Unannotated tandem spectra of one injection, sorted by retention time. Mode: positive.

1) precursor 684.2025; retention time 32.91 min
- 220.954/0.04
- 267.079/0.04
- 340.980/0.38
- 355.087/0.18
- 428.922/1.00

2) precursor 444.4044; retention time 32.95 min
- 227.091/0.04
- 230.973/0.27
- 243.130/0.11
- 250.858/0.11
- 281.947/0.12
- 283.909/0.05
- 290.767/0.10
- 296.091/0.05
- 307.907/0.28
- 308.956/0.12
- 376.863/0.15
- 384.165/0.43
- 385.037/0.11
- 391.091/0.04
- 397.852/0.47
- 398.665/0.47
- 399.944/0.14
- 409.374/0.29
- 427.161/1.00

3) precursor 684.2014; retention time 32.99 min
- 221.104/0.07
- 266.993/0.04
- 340.963/0.34
- 355.002/0.16
- 428.948/1.00
- 666.630/0.03

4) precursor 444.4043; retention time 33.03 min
- 217.129/0.08
- 221.130/0.07
- 231.189/0.50
- 232.951/0.08
- 250.037/0.08
- 261.234/0.09
- 280.909/0.04
- 283.960/0.13
- 293.767/0.07
- 308.956/0.14
- 362.127/0.09
- 375.864/0.19
- 376.874/0.35
- 383.421/0.09
- 384.079/0.19
- 398.265/0.20
- 398.791/0.35
- 409.429/0.22
- 426.273/0.04
- 427.160/1.00
- 427.818/0.03

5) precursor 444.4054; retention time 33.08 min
- 221.176/0.15
- 222.182/0.04
- 226.909/0.03
- 283.945/0.31
- 323.091/0.04
- 331.044/0.07
- 375.887/0.21
- 376.948/0.25
- 383.872/0.27
- 386.182/0.04
- 397.959/0.27
- 398.872/0.19
- 409.255/0.35
- 426.002/0.13
- 426.985/1.00
- 427.489/0.27

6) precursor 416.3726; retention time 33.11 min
- 203.143/0.04
- 256.026/0.14
- 326.954/0.07
- 327.983/0.39
- 329.004/0.08
- 331.224/0.07
- 342.864/0.04
- 347.694/0.10
- 356.999/0.17
- 366.964/0.05
- 369.949/0.20
- 371.159/1.00
- 381.246/0.16
- 398.399/0.16
- 399.197/0.19

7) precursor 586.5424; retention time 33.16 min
- 231.182/0.06
- 313.173/1.00
- 341.182/0.05
- 369.319/0.12
- 397.233/0.23
- 426.859/0.13
- 439.143/0.12
- 440.818/0.04
- 450.727/0.05
- 453.534/0.20
- 466.131/0.10
- 467.305/0.40
- 467.818/0.05
- 503.961/0.16
- 517.818/0.05
- 519.038/0.13
- 539.733/0.20
- 541.596/0.10
- 568.041/0.12
- 568.909/0.05
- 569.490/0.12

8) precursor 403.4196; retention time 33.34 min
- 190.081/0.11
- 240.957/0.09
- 243.142/0.08
- 250.993/0.05
- 253.045/0.10
- 256.909/0.03
- 285.957/0.11
- 303.091/0.03
- 334.897/1.00
- 343.173/0.09
- 345.077/0.13
- 355.182/0.04
- 356.964/0.08
- 363.139/0.05
- 368.262/0.09
- 383.060/0.30
- 385.117/0.26

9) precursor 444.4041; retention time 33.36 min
- 201.134/0.06
- 231.190/0.16
- 266.868/0.06
- 283.955/0.05
- 374.687/0.08
- 375.835/0.16
- 376.868/0.06
- 385.176/0.11
- 397.904/0.21
- 399.687/0.08
- 402.818/0.04
- 408.408/0.07
- 409.231/0.05
- 426.997/1.00

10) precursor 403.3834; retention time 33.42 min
- 158.818/0.03
- 174.991/0.17
- 227.085/0.21
- 229.182/0.04
- 237.137/0.06
- 243.106/0.16
- 251.007/0.13
- 252.911/0.11
- 260.136/0.12
- 269.049/0.07
- 293.364/0.14
- 320.981/0.22
- 328.216/0.08
- 334.887/1.00
- 335.818/0.04
- 343.126/0.12
- 356.687/0.22
- 362.015/0.14
- 367.226/0.07
- 368.037/0.07
- 383.132/0.11
- 384.969/0.40
- 385.719/0.32
- 386.321/0.06

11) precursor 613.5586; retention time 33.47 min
- 223.214/0.09
- 269.875/0.03
- 281.943/0.06
- 284.232/0.03
- 313.092/0.04
- 339.290/0.08
- 341.276/0.05
- 354.993/0.28
- 355.987/0.74
- 356.927/0.84
- 358.140/1.00
- 372.092/0.05
- 374.004/0.04
- 424.314/0.04
- 545.771/0.03
- 566.720/0.04
- 579.774/0.07
- 596.097/0.14

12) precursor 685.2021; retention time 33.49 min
- 268.187/0.04
- 340.965/0.18
- 342.094/0.16
- 355.004/0.19
- 356.116/0.32
- 358.820/0.03
- 411.331/0.22
- 428.964/0.55
- 430.016/1.00
- 439.380/0.06
- 467.403/0.10
- 616.596/0.09
- 667.308/0.09

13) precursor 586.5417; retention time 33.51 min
- 263.221/0.06
- 313.157/1.00
- 341.315/0.06
- 397.320/0.20
- 411.273/0.03
- 416.317/0.07
- 427.043/0.05
- 439.343/0.19
- 453.371/0.12
- 467.280/0.13
- 490.960/0.06
- 517.817/0.12
- 518.769/0.05
- 551.595/0.13
- 569.054/0.07

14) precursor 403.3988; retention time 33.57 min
- 175.043/0.05
- 227.116/0.09
- 238.135/0.05
- 241.140/0.23
- 250.725/0.08
- 252.952/0.06
- 258.040/0.05
- 279.228/0.05
- 302.314/0.06
- 321.224/0.05
- 328.999/0.15
- 333.816/0.09
- 334.952/1.00
- 356.776/0.21
- 359.007/0.11
- 385.275/0.46

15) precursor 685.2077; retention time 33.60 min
- 326.100/0.06
- 341.036/0.22
- 342.049/0.16
- 355.117/0.16
- 356.037/0.13
- 370.981/0.03
- 411.427/0.17
- 428.995/0.63
- 429.965/1.00
- 439.456/0.06
- 446.138/0.03
- 551.721/0.03

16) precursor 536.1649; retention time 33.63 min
- 280.980/0.52
- 298.897/0.03
- 502.802/0.42
- 503.322/0.06
- 518.788/1.00

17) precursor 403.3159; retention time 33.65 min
- 189.000/0.03
- 241.770/0.06
- 250.920/0.14
- 254.905/0.09
- 258.229/0.09
- 258.906/0.10
- 273.128/0.06
- 285.130/0.06
- 334.918/1.00
- 342.729/0.11
- 356.975/0.52
- 361.901/0.09
- 383.042/0.10
- 385.358/0.93

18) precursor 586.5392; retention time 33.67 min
- 285.182/0.04
- 311.364/0.04
- 313.172/1.00
- 341.132/0.13
- 369.315/0.11
- 397.397/0.23
- 423.909/0.04
- 425.106/0.21
- 439.337/0.13
- 453.494/0.11
- 465.870/0.12
- 467.345/0.21
- 498.767/0.09
- 517.775/0.09
- 518.592/0.27
- 539.960/0.09
- 568.734/0.18

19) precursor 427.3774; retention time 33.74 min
- 111.120/0.19
- 129.040/0.48
- 140.833/0.03
- 147.018/0.03
- 251.260/0.08
- 264.933/0.04
- 267.997/0.05
- 268.919/1.00
- 286.991/0.52
- 358.813/0.06
- 359.818/0.04
- 409.308/0.12

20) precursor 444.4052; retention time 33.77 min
- 229.182/0.05
- 270.273/0.03
- 281.183/0.17
- 294.953/0.14
- 308.958/0.09
- 339.364/0.04
- 340.000/0.04
- 376.013/0.18
- 376.817/0.43
- 391.364/0.04
- 398.118/0.52
- 402.769/0.08
- 409.133/0.08
- 416.320/0.11
- 426.726/1.00
- 427.423/0.49

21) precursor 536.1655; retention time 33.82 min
- 281.000/0.48
- 502.820/0.33
- 518.793/1.00

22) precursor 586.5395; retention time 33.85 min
- 313.149/1.00
- 369.315/0.09
- 397.444/0.32
- 411.401/0.08
- 425.269/0.15
- 425.855/0.09
- 439.437/0.85
- 440.778/0.14
- 453.322/0.46
- 460.046/0.11
- 467.327/0.53
- 481.545/0.03
- 495.545/0.03
- 517.880/0.35
- 518.496/0.09
- 523.636/0.03
- 528.634/0.22
- 539.504/0.09
- 559.046/0.08
- 568.182/0.04

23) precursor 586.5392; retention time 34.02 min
- 313.213/1.00
- 378.959/0.05
- 397.315/0.08
- 402.999/0.10
- 453.324/0.07
- 467.210/0.50
- 517.591/0.09
- 551.855/0.08
- 569.123/0.21

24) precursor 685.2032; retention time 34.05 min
- 267.049/0.12
- 341.015/0.37
- 342.039/0.35
- 355.082/0.13
- 356.088/0.07
- 367.312/0.05
- 411.336/0.17
- 429.035/0.74
- 429.978/1.00
- 439.305/0.09
- 467.354/0.04
- 551.448/0.07
- 667.597/0.03

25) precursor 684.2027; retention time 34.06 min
- 267.077/0.04
- 341.013/0.41
- 354.978/0.21
- 428.957/1.00
- 444.985/0.04

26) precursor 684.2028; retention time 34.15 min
- 221.147/0.03
- 267.063/0.07
- 281.077/0.03
- 340.979/0.39
- 355.080/0.24
- 384.401/0.04
- 429.039/1.00
- 444.922/0.03
- 666.637/0.04

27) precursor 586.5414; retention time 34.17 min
- 299.364/0.03
- 313.285/1.00
- 439.271/0.15
- 440.685/0.07
- 453.406/0.08
- 467.408/0.14
- 518.854/0.31
- 539.777/0.09
- 551.448/0.26
- 569.263/0.12

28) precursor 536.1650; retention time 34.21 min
- 281.000/0.52
- 298.726/0.04
- 502.842/0.38
- 518.795/1.00

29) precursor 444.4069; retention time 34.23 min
- 231.081/0.14
- 254.054/0.08
- 278.875/0.10
- 299.872/0.08
- 336.961/0.07
- 356.228/0.07
- 375.862/0.17
- 376.967/0.15
- 383.771/0.10
- 385.863/0.07
- 398.038/0.06
- 399.082/0.29
- 409.358/0.11
- 416.773/0.06
- 424.135/0.08
- 426.364/0.11
- 427.165/1.00

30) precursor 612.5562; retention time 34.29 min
- 221.103/0.06
- 223.119/0.05
- 267.036/0.06
- 269.017/0.07
- 281.104/0.06
- 283.035/0.03
- 313.341/0.03
- 339.271/0.11
- 341.262/0.09
- 354.989/0.50
- 355.978/0.34
- 357.078/1.00
- 371.884/0.06
- 372.872/0.06
- 577.444/0.08
- 578.781/0.05
- 594.740/0.05
- 595.495/0.06

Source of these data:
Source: Mus musculus
MS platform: LTQ-FT Thermo Scientific
Preparation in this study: Lipid droplets isolated from mouse liver, lipids extracted, diluted 1:50 for TG and 1:3 for phospholipids; reverse-phase C18 UHPLC (Hypersil GOLD) with positive ESI on LTQ-FT Ultra.
Material: hepatocyte lipid droplets
Genotype: wild type
Method: TG positive mode LC-MS, LTQ ion trap
Treatment: fasted, normal chow diet
Project: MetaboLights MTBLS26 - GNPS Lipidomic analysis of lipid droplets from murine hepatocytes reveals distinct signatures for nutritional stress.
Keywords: murine
